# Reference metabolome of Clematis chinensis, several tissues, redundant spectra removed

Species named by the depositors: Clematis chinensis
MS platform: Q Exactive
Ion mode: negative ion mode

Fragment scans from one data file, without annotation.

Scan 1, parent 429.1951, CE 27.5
115.9209 999
116.9287 984
172.9547 608
100.9337 479
99.9259 287
71.0139 120
429.1948 93
154.9444 80
255.2333 47
117.9288 46
173.9547 43
84.9386 33
371.1528 29
126.9495 27
355.1581 27
101.9338 21

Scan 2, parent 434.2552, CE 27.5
152.9958 999
78.9591 714
283.8658 224
149.8055 158

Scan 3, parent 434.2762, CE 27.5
59.0138 999
61.9884 286
61.0181 228
103.0151 211
60.0172 141
80.9657 111

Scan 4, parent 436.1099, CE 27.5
61.9883 999

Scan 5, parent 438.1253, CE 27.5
61.9883 999
96.9696 112
78.9591 61
59.0139 57
96.9604 52
71.0138 38
89.0245 32
113.0247 28
217.0030 26
101.0245 24
118.9663 24
119.0501 24
156.9825 20

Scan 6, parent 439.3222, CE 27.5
439.3219 999
50.9764 10
116.9293 10
204.9243 10

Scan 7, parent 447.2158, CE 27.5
59.0138 999
70.0621 769
70.0586 560
77.0847 339

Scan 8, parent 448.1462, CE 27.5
61.9883 999
286.0441 521
285.0402 288
151.0038 221
287.0560 143
135.0453 128
155.1078 124
407.0772 63
133.0296 55
199.0975 50
59.0138 36
107.0143 31
256.0352 30
255.0289 29
160.0408 23
284.0335 23
65.0034 21
134.0337 21

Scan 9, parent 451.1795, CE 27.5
115.9209 999
100.9337 633
99.9258 109
116.9288 93
172.9547 57
116.9209 46
255.2336 27
451.1793 21
101.9338 20

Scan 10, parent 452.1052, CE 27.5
61.9884 999
115.0403 104
71.0503 25

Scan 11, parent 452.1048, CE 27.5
61.9883 999

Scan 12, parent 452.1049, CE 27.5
61.9884 999

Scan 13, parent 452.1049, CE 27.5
61.9883 999
69.4222 21

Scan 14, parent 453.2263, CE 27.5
98.2187 999
453.2237 698
59.0137 342
83.9749 251
73.6475 245
96.6846 230

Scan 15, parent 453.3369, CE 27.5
453.3375 999
393.1960 45
239.0237 14
314.0685 8
69.0345 6
243.0664 6
59.0137 5
96.9600 5
327.1608 5

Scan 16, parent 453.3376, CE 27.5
453.3375 999
407.3318 19
69.4504 10

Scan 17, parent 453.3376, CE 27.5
453.3376 999
71.0355 6
396.9494 6

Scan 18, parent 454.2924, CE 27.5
61.9884 999

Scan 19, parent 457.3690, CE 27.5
457.3693 999
61.9882 5

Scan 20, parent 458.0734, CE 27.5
133.0297 999
177.0195 458
326.0672 433
105.0347 157
148.0405 139
135.0453 116
161.0247 98
179.0348 81
285.0405 64
59.0138 57
95.0504 49
134.0365 35
134.0348 33
87.0088 32
327.0699 32
178.0241 31
71.0138 22
77.0397 22
123.0454 20
130.0873 20
237.0556 20
282.0781 20
309.0411 20

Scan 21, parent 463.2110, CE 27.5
265.1804 999
285.0399 854
78.9591 851
284.0328 834
283.0243 684
217.0027 525
152.9958 486
255.0295 417
61.9882 387
256.0368 344
59.0140 343
167.1093 244
53.0452 218
398.4530 215
59.0206 206
50.0415 193

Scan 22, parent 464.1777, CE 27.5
61.9884 999
59.0138 288
78.9592 231
346.0723 73
390.0568 59
70.9444 41
114.1419 36
259.7609 35
196.0951 31
67.0730 26

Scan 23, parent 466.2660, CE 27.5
61.9884 999
78.9591 38

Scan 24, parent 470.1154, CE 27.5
61.9883 999

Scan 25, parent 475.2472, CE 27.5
277.2178 999
70.0987 664
291.2318 439
316.9971 351
71.9659 321
97.0879 304
197.9400 302
57.9385 287
90.9760 282
443.0113 280
326.0987 272
95.0972 262

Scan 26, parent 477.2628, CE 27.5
78.9592 999
418.4290 920
242.2947 884
59.0140 849

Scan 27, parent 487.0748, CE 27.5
96.9603 999
96.9698 471
78.9591 255
161.0247 118
179.0352 37
133.0297 29
79.9576 28
135.0451 24

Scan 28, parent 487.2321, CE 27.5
85.9134 999
474.1293 955
121.9685 921

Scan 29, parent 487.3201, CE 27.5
61.9884 999
475.3266 627
109.0298 589

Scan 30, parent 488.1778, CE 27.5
61.9884 999

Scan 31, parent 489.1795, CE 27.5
152.9960 999
78.9591 573
431.2203 167
489.1801 91
96.9697 68
136.9178 34
171.0063 33
210.9550 23

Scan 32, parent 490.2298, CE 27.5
61.9883 999
69.2416 43

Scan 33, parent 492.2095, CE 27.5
61.9884 999
330.1442 21

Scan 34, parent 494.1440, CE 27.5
494.1430 999
61.9884 414
132.0457 299
59.0140 198
101.0242 179
282.2408 146
104.1397 128
148.0428 122
388.4425 122
278.8347 109
91.0486 104

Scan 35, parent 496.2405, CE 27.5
61.9883 999

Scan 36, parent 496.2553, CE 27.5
291.1967 999
59.0138 319
165.1278 240
179.1691 189
94.9720 179
58.9623 166
60.0362 144

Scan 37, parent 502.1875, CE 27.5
502.1875 999
277.2174 766
388.1191 173
398.1031 82
414.0982 80
432.1080 78
373.0941 51
374.1023 46
78.9591 44
359.0790 39
314.0828 33
364.0469 32
278.2210 29
416.1142 29
460.1778 29
229.0142 27
242.0809 27
353.1397 27
243.0660 26
372.0865 26
356.0923 24
190.0515 19
370.1075 19
313.1451 17
377.0528 17
418.0926 17
189.0428 16
229.0372 16

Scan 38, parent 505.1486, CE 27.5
167.0634 999
211.0533 332
126.9958 135
151.0323 32
168.0670 32
163.0762 31
89.0244 30
59.0139 29
165.0480 27
131.0867 26
71.0139 25

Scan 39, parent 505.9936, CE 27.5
162.8393 999
163.0402 578
119.0504 577
341.1396 127
311.0929 116
164.0436 110
120.0538 99
326.1155 62
342.1433 60
312.0962 49
283.0989 44
160.8423 37
327.1203 29
284.1014 20

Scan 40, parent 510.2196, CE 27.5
61.9883 999
